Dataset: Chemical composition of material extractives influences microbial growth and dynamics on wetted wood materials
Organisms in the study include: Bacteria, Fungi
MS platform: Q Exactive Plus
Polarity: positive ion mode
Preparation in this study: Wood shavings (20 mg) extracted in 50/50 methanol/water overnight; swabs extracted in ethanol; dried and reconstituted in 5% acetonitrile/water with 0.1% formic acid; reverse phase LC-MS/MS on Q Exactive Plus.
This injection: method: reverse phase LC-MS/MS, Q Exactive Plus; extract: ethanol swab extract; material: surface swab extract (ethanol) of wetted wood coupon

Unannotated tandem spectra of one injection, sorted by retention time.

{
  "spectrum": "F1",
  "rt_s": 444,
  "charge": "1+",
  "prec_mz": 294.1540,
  "m_z": [185.0446, 157.0495, 139.0023, 133.0492, 129.0180, 115.0388, 111.0072],
  "relInt": [3, 100, 4, 4, 22, 30, 4]
}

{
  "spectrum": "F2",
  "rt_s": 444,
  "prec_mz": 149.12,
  "m_z": [132.0033, 131.0490, 130.9662, 122.0189, 121.0283, 112.9554, 105.0331, 104.0085, 96.0329, 93.0332, 89.9399, 74.0678, 73.0647, 59.0493],
  "relInt": [26, 5, 24, 8, 49, 6, 12, 12, 7, 5, 19, 5, 100, 51]
}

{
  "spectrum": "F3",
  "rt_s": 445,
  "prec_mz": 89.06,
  "m_z": [89.0593, 72.0807, 72.0443, 70.0651, 61.0285, 56.9649],
  "relInt": [27, 27, 100, 76, 97, 66]
}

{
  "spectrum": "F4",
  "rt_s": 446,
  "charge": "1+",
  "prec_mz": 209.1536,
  "m_z": [209.1540, 191.1799, 176.9773, 151.1115, 149.1327, 149.0579, 135.1168, 133.1007, 125.9867, 125.0601, 107.0850, 95.0852, 84.9596, 59.0493],
  "relInt": [13, 6, 6, 7, 6, 5, 6, 6, 9, 6, 6, 10, 100, 50]
}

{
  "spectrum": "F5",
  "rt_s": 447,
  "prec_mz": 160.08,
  "m_z": [141.9583, 136.0425, 133.0648, 128.9506, 118.0318, 113.9636, 97.9687, 96.9608, 92.0525, 75.0260, 74.0419, 72.9371, 56.9424, 55.9347],
  "relInt": [11, 16, 17, 8, 93, 100, 27, 6, 52, 68, 13, 16, 9, 8]
}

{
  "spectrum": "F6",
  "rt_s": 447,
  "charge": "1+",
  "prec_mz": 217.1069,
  "m_z": [217.1064, 199.0963, 174.0843, 173.0806, 156.0734, 155.0700, 128.9505, 111.0438, 101.0596, 96.9606, 89.0594, 83.0490, 69.0697, 55.0543],
  "relInt": [57, 9, 5, 83, 6, 100, 5, 53, 12, 5, 5, 22, 9, 5]
}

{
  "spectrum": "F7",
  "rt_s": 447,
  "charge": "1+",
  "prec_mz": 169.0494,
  "m_z": [169.0496, 152.0420, 151.0387, 133.1014, 128.9505, 123.1165, 114.9713, 107.0853, 96.9608, 93.0697, 81.0697],
  "relInt": [5, 6, 100, 3, 36, 5, 3, 8, 12, 5, 4]
}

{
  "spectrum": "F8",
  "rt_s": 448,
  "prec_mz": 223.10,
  "m_z": [207.0287, 196.0600, 179.0334, 177.0545, 150.0267, 149.0231, 141.9583, 137.9640, 126.0184, 113.9636, 99.0439, 69.0335],
  "relInt": [7, 5, 8, 16, 6, 100, 7, 3, 13, 4, 3, 15]
}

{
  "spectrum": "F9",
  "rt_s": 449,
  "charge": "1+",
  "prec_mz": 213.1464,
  "m_z": [213.1462, 172.9767, 154.9665, 149.9609, 131.9504, 131.9297, 126.9718, 125.9859, 113.9639, 113.9403, 108.9612, 95.0858, 84.9596, 69.0697],
  "relInt": [82, 17, 84, 15, 23, 18, 44, 17, 17, 15, 22, 15, 100, 16]
}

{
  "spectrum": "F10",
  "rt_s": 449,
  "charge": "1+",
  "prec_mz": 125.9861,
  "m_z": [109.1011, 109.0642, 108.9612, 89.9396, 85.9452, 84.9596, 84.9374, 83.0490, 81.0698, 81.0333, 79.0540, 67.9347, 67.0541, 56.9649],
  "relInt": [23, 16, 9, 25, 9, 100, 18, 14, 54, 7, 26, 21, 9, 8]
}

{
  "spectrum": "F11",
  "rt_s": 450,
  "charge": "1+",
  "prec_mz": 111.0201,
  "m_z": [98.9612, 89.0018, 88.0042, 87.0041, 83.9965, 79.9966, 79.0178, 78.9989, 77.9987, 72.9371, 70.0126, 69.0699, 61.0075, 56.9650],
  "relInt": [17, 28, 61, 16, 12, 21, 29, 55, 17, 16, 100, 17, 82, 84]
}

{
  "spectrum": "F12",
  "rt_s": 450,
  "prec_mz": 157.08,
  "m_z": [157.0835, 139.1119, 121.1012, 115.9641, 111.9682, 106.9920, 102.0914, 97.0646, 95.0855, 93.0699, 78.9969, 74.9375, 69.0701, 56.9651],
  "relInt": [74, 10, 8, 100, 12, 20, 7, 8, 9, 14, 15, 28, 15, 29]
}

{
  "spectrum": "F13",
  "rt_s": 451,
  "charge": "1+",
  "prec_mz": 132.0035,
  "m_z": [117.9593, 115.9638, 113.9636, 105.0696, 98.9613, 90.9477, 89.0018, 88.0041, 87.0440, 79.9967, 78.9988, 75.0260, 73.0647, 72.9370],
  "relInt": [39, 94, 75, 7, 9, 10, 23, 48, 14, 14, 34, 27, 17, 100]
}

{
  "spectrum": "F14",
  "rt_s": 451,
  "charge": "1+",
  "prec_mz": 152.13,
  "m_z": [135.1014, 125.0597, 117.0908, 111.9682, 111.0803, 111.0439, 107.0855, 95.0490, 93.0697, 93.0333, 89.0596, 73.0647, 70.9416, 59.0492],
  "relInt": [39, 9, 19, 10, 4, 5, 10, 5, 7, 4, 51, 100, 5, 5]
}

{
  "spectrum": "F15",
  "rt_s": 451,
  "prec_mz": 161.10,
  "m_z": [136.0422, 133.0645, 119.0317, 118.0316, 117.9795, 117.0700, 113.9635, 99.9691, 98.9611, 97.9687, 92.0525, 84.9596, 75.0260, 74.0417],
  "relInt": [18, 49, 11, 100, 11, 12, 35, 17, 11, 9, 51, 69, 67, 14]
}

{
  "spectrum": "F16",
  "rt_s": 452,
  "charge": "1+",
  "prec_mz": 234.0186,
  "m_z": [218.1105, 217.1070, 199.0970, 194.9410, 189.0210, 173.0807, 155.0704, 117.9709, 111.0440, 100.1120, 99.9605, 83.0491],
  "relInt": [3, 100, 12, 4, 4, 62, 45, 7, 21, 9, 3, 6]
}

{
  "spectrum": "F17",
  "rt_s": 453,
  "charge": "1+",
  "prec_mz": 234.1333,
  "m_z": [218.1108, 217.1276, 217.1067, 207.0309, 199.0967, 189.0210, 173.0806, 163.0049, 155.0700, 117.9709, 111.0438, 101.0595, 99.9605, 83.0489],
  "relInt": [11, 3, 100, 3, 9, 11, 58, 8, 39, 4, 21, 6, 3, 7]
}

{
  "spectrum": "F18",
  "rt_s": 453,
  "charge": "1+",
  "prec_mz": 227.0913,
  "m_z": [186.9562, 181.0491, 163.9400, 145.9544, 145.9296, 143.9590, 135.9451, 128.9507, 117.9346, 105.9347, 99.9689, 96.9609, 73.9450, 55.9345],
  "relInt": [14, 16, 83, 11, 100, 11, 20, 33, 12, 17, 15, 34, 14, 11]
}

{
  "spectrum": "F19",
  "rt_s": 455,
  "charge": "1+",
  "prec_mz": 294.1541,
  "m_z": [158.0525, 157.0494, 139.0022, 129.0183, 115.0389, 105.0181],
  "relInt": [3, 100, 4, 20, 26, 4]
}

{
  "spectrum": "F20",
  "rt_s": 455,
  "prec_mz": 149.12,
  "m_z": [132.0035, 130.9664, 122.0190, 121.0284, 112.9555, 105.0333, 104.0086, 93.0333, 89.9399, 74.0678, 73.0648, 72.9368, 65.0385, 59.0494],
  "relInt": [35, 28, 13, 41, 7, 12, 15, 5, 17, 5, 100, 4, 6, 55]
}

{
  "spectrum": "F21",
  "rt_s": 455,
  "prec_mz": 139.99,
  "m_z": [139.9881, 126.9717, 116.9722, 108.9613, 98.9613, 97.0650, 95.0854, 93.0699, 83.0490, 81.0698, 67.9349, 67.0542, 57.9349, 56.9650],
  "relInt": [16, 22, 35, 35, 100, 8, 44, 14, 18, 22, 21, 14, 8, 55]
}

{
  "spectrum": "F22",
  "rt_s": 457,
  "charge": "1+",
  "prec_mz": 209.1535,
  "m_z": [209.1538, 151.0391, 149.1327, 149.0596, 135.8866, 125.9859, 123.0807, 121.1011, 95.0855, 84.9596, 81.0693, 73.0645, 59.0494, 57.0700],
  "relInt": [7, 9, 5, 4, 4, 25, 5, 4, 4, 100, 5, 6, 34, 5]
}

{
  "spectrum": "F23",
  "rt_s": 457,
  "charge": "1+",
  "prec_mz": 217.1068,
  "m_z": [217.1064, 199.0962, 173.0805, 157.9661, 156.0731, 155.0700, 129.0542, 111.1165, 111.0439, 101.0596, 89.0592, 83.0490, 69.0698, 55.0542],
  "relInt": [57, 9, 75, 5, 5, 100, 4, 6, 47, 9, 5, 21, 10, 4]
}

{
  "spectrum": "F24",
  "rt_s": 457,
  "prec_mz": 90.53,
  "m_z": [72.9369, 72.0807, 70.9803, 70.0125, 65.0385, 61.0074, 56.9650],
  "relInt": [4, 20, 5, 6, 12, 5, 100]
}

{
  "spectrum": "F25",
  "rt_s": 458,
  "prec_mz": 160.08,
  "m_z": [141.9582, 136.0422, 133.0647, 127.9792, 118.0317, 113.9635, 97.9687, 96.9607, 92.0524, 75.0260, 74.0419, 72.9370, 56.9424, 55.9346],
  "relInt": [11, 17, 17, 6, 100, 94, 22, 5, 50, 65, 14, 14, 8, 5]
}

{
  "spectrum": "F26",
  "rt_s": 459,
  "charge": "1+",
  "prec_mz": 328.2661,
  "m_z": [316.8442, 286.2198, 246.8617, 117.0726, 98.9841, 93.0365, 75.0260, 58.0527],
  "relInt": [5, 17, 5, 16, 100, 4, 73, 3]
}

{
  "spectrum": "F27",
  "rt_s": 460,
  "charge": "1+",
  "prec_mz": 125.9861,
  "m_z": [111.0204, 109.1009, 109.0648, 108.9613, 107.0856, 89.9397, 85.9453, 84.9596, 84.9375, 81.0699, 79.0540, 67.9348, 67.0542, 56.9650],
  "relInt": [7, 23, 16, 6, 7, 13, 15, 100, 7, 48, 17, 20, 14, 7]
}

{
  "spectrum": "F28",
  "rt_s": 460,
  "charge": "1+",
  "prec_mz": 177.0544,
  "m_z": [158.9610, 150.0269, 149.0232, 135.9453, 128.9506, 118.0318, 117.9346, 114.9715, 113.9637, 107.9503, 96.9609, 89.9399, 75.0260, 55.9347],
  "relInt": [5, 7, 100, 12, 33, 9, 15, 11, 6, 6, 32, 6, 7, 8]
}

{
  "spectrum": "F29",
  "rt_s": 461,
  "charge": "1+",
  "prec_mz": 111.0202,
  "m_z": [98.9612, 89.0018, 88.0042, 87.0041, 83.9966, 79.9966, 79.0178, 78.9988, 77.9987, 72.9371, 70.0126, 69.0698, 61.0074, 56.9650],
  "relInt": [14, 25, 63, 11, 13, 17, 39, 48, 18, 14, 100, 13, 82, 75]
}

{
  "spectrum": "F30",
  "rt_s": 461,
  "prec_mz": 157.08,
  "m_z": [157.0835, 139.1118, 139.0754, 115.9640, 111.9683, 106.9916, 97.9533, 97.0648, 95.0856, 93.0697, 78.9970, 74.9375, 69.0698, 56.9651],
  "relInt": [82, 11, 8, 100, 15, 18, 7, 12, 8, 8, 19, 25, 13, 28]
}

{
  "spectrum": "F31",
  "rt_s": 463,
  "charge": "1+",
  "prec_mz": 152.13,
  "m_z": [135.1015, 125.0598, 117.0908, 111.9682, 111.0440, 109.0647, 107.0856, 95.0490, 93.0697, 93.0334, 89.0596, 73.0647, 70.9417, 59.0492],
  "relInt": [41, 8, 19, 11, 5, 5, 10, 4, 7, 5, 59, 100, 4, 5]
}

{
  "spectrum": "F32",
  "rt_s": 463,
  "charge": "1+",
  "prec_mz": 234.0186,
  "m_z": [217.1067, 199.0967, 194.9406, 189.0210, 175.9766, 173.0807, 163.0052, 155.0701, 111.0440, 100.1119, 83.0490],
  "relInt": [100, 9, 5, 9, 3, 58, 3, 39, 21, 8, 6]
}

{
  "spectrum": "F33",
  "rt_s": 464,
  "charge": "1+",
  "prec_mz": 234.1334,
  "m_z": [218.1099, 217.1067, 199.0961, 189.0205, 175.9765, 173.0806, 163.0050, 155.0699, 111.0438, 101.0593, 100.1118, 83.0489],
  "relInt": [7, 100, 8, 12, 5, 54, 6, 39, 19, 6, 7, 8]
}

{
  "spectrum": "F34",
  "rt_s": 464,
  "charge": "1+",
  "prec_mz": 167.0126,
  "m_z": [149.0449, 149.0230, 142.9667, 126.9716, 125.9863, 124.9562, 111.0205, 107.0853, 105.9628, 105.0334, 84.9595, 73.0647, 59.0494],
  "relInt": [3, 11, 5, 6, 4, 5, 5, 3, 7, 3, 100, 11, 4]
}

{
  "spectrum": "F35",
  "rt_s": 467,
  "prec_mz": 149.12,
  "m_z": [132.0034, 130.9663, 122.0191, 121.0282, 112.9554, 105.0386, 105.0325, 104.0087, 96.0329, 93.0333, 89.9398, 87.0439, 73.0647, 59.0493],
  "relInt": [30, 22, 11, 37, 5, 4, 10, 11, 5, 5, 15, 5, 100, 48]
}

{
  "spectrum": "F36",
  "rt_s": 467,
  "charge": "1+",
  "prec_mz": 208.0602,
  "m_z": [208.0599, 125.9861, 84.9596, 73.0648, 59.0493],
  "relInt": [21, 21, 100, 29, 14]
}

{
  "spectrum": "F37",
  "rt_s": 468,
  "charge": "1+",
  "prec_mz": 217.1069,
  "m_z": [217.1065, 199.0962, 173.0807, 156.0737, 155.0701, 128.9503, 111.1166, 111.0440, 101.0597, 96.9607, 89.0594, 83.0491, 69.0699, 55.0543],
  "relInt": [63, 6, 82, 4, 100, 4, 4, 48, 9, 5, 4, 23, 9, 6]
}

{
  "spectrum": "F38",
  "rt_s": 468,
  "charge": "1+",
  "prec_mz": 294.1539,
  "m_z": [157.0493, 133.0498, 129.0181, 115.0389],
  "relInt": [100, 5, 21, 29]
}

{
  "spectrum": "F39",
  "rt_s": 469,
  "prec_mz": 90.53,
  "m_z": [79.0178, 72.0807, 70.0124, 65.0386, 61.0073, 56.9650],
  "relInt": [3, 19, 16, 20, 5, 100]
}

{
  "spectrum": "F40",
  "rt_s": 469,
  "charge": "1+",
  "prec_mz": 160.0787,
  "m_z": [141.9588, 136.0424, 133.0647, 128.9503, 118.0318, 117.9594, 113.9636, 97.9688, 96.9608, 92.0525, 75.0260, 74.0420, 72.9371, 56.9423],
  "relInt": [9, 16, 16, 6, 100, 6, 65, 20, 7, 55, 66, 13, 12, 6]
}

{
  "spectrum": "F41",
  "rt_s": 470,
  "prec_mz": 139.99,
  "m_z": [126.9727, 123.0802, 116.9718, 108.9614, 98.9612, 97.0646, 95.0853, 93.0696, 83.0489, 82.0134, 81.0698, 67.9349, 67.0541, 56.9650],
  "relInt": [32, 10, 45, 29, 100, 10, 63, 14, 22, 9, 28, 9, 9, 69]
}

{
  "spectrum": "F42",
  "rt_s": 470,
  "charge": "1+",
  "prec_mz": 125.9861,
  "m_z": [111.0206, 109.1011, 109.0645, 108.9613, 107.0854, 85.9452, 84.9596, 84.9375, 83.0488, 81.0699, 79.0540, 67.9346, 67.0543, 56.9650],
  "relInt": [5, 24, 18, 7, 6, 18, 100, 7, 8, 55, 30, 21, 6, 9]
}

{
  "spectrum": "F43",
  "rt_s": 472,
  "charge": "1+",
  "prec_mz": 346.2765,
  "m_z": [304.2297, 287.2222, 286.2195, 117.0731, 93.0364, 75.0260],
  "relInt": [26, 6, 59, 12, 6, 100]
}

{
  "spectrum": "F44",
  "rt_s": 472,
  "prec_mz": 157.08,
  "m_z": [157.0833, 115.9639, 113.9635, 111.9682, 111.0802, 106.9916, 97.0646, 95.0852, 93.0696, 78.9970, 75.0258, 74.9374, 69.0699, 56.9650],
  "relInt": [81, 100, 7, 11, 8, 17, 11, 7, 10, 12, 7, 22, 13, 21]
}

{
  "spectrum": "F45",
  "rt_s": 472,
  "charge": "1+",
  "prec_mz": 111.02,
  "m_z": [98.9613, 97.9532, 89.0019, 88.0042, 87.0041, 79.9966, 79.0179, 78.9989, 77.9987, 72.9371, 70.0126, 69.0699, 61.0075, 56.9651],
  "relInt": [22, 10, 31, 96, 18, 21, 39, 69, 22, 19, 100, 15, 88, 95]
}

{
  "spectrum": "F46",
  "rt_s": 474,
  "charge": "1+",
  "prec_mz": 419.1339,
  "m_z": [295.0969, 186.8435, 149.0235, 147.0436, 112.8842, 107.0491, 84.0704, 83.9678, 75.0260, 67.9422],
  "relInt": [14, 7, 40, 10, 6, 100, 6, 8, 17, 6]
}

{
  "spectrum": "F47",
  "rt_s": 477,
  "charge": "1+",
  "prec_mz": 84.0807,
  "m_z": [84.0806, 67.0542, 56.0496, 55.0544],
  "relInt": [100, 58, 48, 61]
}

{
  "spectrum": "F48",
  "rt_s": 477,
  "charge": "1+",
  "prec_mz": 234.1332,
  "m_z": [218.1111, 217.1068, 199.0968, 189.0210, 173.0807, 155.0701, 111.0441, 100.1119, 83.0490],
  "relInt": [6, 100, 9, 9, 50, 35, 20, 8, 7]
}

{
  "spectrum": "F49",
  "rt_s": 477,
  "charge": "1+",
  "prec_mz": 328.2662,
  "m_z": [286.2214, 117.0731, 107.0492, 105.9120, 98.9840, 75.0260],
  "relInt": [4, 4, 5, 4, 100, 82]
}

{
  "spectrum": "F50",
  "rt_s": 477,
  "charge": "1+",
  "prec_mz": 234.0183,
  "m_z": [217.1069, 199.0968, 189.0214, 173.0808, 155.0701, 111.0440, 100.1119, 83.0491],
  "relInt": [100, 6, 10, 54, 32, 19, 7, 5]
}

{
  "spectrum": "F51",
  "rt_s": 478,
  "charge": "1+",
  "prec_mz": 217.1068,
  "m_z": [217.1066, 199.0966, 174.0838, 173.0807, 157.9665, 156.0735, 155.0701, 129.0542, 111.1166, 111.0439, 101.0597, 83.0491, 69.0699, 55.0543],
  "relInt": [60, 5, 3, 85, 4, 6, 100, 5, 5, 49, 11, 25, 10, 4]
}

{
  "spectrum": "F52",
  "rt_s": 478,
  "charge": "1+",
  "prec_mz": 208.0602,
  "m_z": [208.0602, 126.0184, 125.9861, 110.0234, 84.9596, 73.0647, 69.0335, 59.0494],
  "relInt": [100, 5, 17, 11, 82, 22, 11, 13]
}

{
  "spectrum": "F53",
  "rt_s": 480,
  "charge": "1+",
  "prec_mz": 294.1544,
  "m_z": [257.0807, 158.0531, 157.0494, 129.0181, 115.0388],
  "relInt": [7, 4, 100, 20, 24]
}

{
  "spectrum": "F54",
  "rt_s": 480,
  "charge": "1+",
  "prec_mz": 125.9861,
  "m_z": [111.0209, 109.1012, 109.0648, 109.0286, 108.9613, 107.0853, 85.9452, 84.9596, 84.9372, 83.0489, 81.0698, 79.0541, 67.9349, 67.0543],
  "relInt": [9, 28, 26, 8, 12, 8, 25, 100, 10, 22, 64, 25, 31, 9]
}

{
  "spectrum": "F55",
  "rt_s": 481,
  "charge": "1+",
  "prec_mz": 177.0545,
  "m_z": [158.9609, 150.0267, 149.0232, 135.9453, 128.9507, 118.0317, 117.9348, 114.9715, 113.9637, 107.9504, 96.9609, 89.9397, 75.0261, 55.9347],
  "relInt": [4, 6, 100, 8, 24, 9, 11, 6, 4, 5, 23, 4, 6, 6]
}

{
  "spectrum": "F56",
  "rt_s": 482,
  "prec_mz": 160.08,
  "m_z": [141.9588, 136.0424, 133.0646, 118.0318, 117.9594, 113.9636, 97.9688, 96.9609, 93.0366, 92.0525, 75.0260, 74.0419, 72.9371, 56.9425],
  "relInt": [6, 16, 15, 100, 5, 62, 18, 5, 5, 56, 68, 13, 10, 7]
}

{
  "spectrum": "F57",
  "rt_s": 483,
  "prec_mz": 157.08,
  "m_z": [157.0833, 139.1118, 115.9639, 113.9632, 111.9682, 106.9919, 97.0646, 95.0854, 93.0698, 81.0696, 78.9969, 74.9375, 69.0698, 56.9650],
  "relInt": [79, 10, 100, 6, 10, 17, 10, 7, 11, 8, 12, 25, 13, 25]
}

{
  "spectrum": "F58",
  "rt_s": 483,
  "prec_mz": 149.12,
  "m_z": [132.0032, 130.9661, 122.0190, 121.0283, 105.0325, 104.0085, 96.0329, 93.0333, 89.9397, 73.0647, 59.0493],
  "relInt": [22, 13, 5, 34, 10, 10, 9, 5, 7, 100, 55]
}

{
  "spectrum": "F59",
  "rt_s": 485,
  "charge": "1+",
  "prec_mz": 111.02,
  "m_z": [98.9614, 93.0699, 89.0018, 88.0042, 87.0040, 79.9965, 79.0178, 78.9989, 77.9987, 72.9370, 70.0126, 69.0698, 61.0075, 56.9650],
  "relInt": [14, 14, 18, 67, 20, 27, 31, 58, 21, 21, 100, 14, 93, 94]
}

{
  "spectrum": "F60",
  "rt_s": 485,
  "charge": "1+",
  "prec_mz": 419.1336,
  "m_z": [396.9839, 295.2936, 295.0945, 241.0876, 233.8718, 177.0139, 149.0232, 147.0439, 123.0441, 119.0487, 107.0490, 75.0259],
  "relInt": [8, 8, 12, 9, 8, 7, 36, 11, 6, 6, 100, 9]
}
